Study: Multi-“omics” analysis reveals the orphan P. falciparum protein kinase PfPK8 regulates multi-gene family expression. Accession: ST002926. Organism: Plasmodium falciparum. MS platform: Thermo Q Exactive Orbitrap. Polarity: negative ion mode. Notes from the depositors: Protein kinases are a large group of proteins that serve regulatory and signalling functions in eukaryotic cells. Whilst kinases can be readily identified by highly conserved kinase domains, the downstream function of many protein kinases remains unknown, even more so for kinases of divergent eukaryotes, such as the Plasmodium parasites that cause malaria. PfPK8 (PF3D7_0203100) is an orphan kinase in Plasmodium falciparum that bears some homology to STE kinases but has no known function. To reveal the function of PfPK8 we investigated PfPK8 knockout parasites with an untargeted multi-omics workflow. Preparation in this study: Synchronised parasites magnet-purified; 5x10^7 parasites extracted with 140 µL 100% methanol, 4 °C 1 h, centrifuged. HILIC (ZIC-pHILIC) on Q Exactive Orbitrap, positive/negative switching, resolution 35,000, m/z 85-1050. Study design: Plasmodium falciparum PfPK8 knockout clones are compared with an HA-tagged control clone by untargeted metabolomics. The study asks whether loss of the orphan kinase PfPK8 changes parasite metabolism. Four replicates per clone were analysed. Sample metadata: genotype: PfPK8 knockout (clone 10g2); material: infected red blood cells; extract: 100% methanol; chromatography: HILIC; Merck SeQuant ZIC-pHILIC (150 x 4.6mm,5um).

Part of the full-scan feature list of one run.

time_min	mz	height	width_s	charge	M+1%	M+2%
15.79	960.923	1.4e5	5	-	-	-
15.79	743.448	1.3e5	9	-	-	-
15.79	939.403	1.3e5	7	-	-	-
15.79	982.443	1.1e5	5	-	-	-
15.79	933.455	1.1e5	6	-	-	-
15.79	884.469	7.8e4	4	-	-	-
15.79	266.968	6.2e4	14	-	-	-
15.79	835.478	5.8e4	8	-	-	-
15.79	1031.896	5.5e4	5	-	-	-
15.79	999.384	5.1e4	8	-	-	-
15.79	901.405	4.9e4	7	-	-	-
15.79	733.905	4.9e4	4	-	-	-
15.81	476.985	2.6e5	11	-	-	-
15.81	379.008	2.3e5	12	-	-	-
15.81	618.004	2.3e5	8	-	-	-
15.81	954.978	2.2e5	8	1	13	-
15.81	540.206	2.0e5	14	1	22	-
15.81	139.997	1.5e5	10	-	-	-
15.81	168.991	1.1e5	13	-	-	-
15.81	862.947	1.1e5	7	-	-	-
15.81	694.461	9.1e4	7	-	-	-
15.81	596.943	8.2e4	13	-	-	-
15.81	1150.934	8.1e4	8	-	-	-
15.81	764.969	8.0e4	7	-	-	-
15.81	1095.997	7.2e4	6	-	-	-
15.81	732.919	5.2e4	7	-	-	-
15.81	623.951	4.9e4	4	-	-	-
15.83	140.023	3.5e5	8	-	-	-
15.83	112.994	2.2e5	5	-	-	-
15.83	140.003	1.9e5	15	-	-	-
15.83	759.023	1.3e5	7	-	-	-
15.83	238.014	8.9e4	10	-	-	-
15.83	835.938	7.6e4	12	-	-	-
15.83	998.021	6.9e4	9	-	-	-
15.83	781.907	4.8e4	9	-	-	-
15.84	933.912	7.5e4	11	-	-	-
15.84	520.027	6.6e4	8	-	-	-
15.84	716.985	5.8e4	8	-	-	-
15.84	852.415	4.8e4	9	-	-	-
15.86	694.919	1.9e5	11	-	-	-
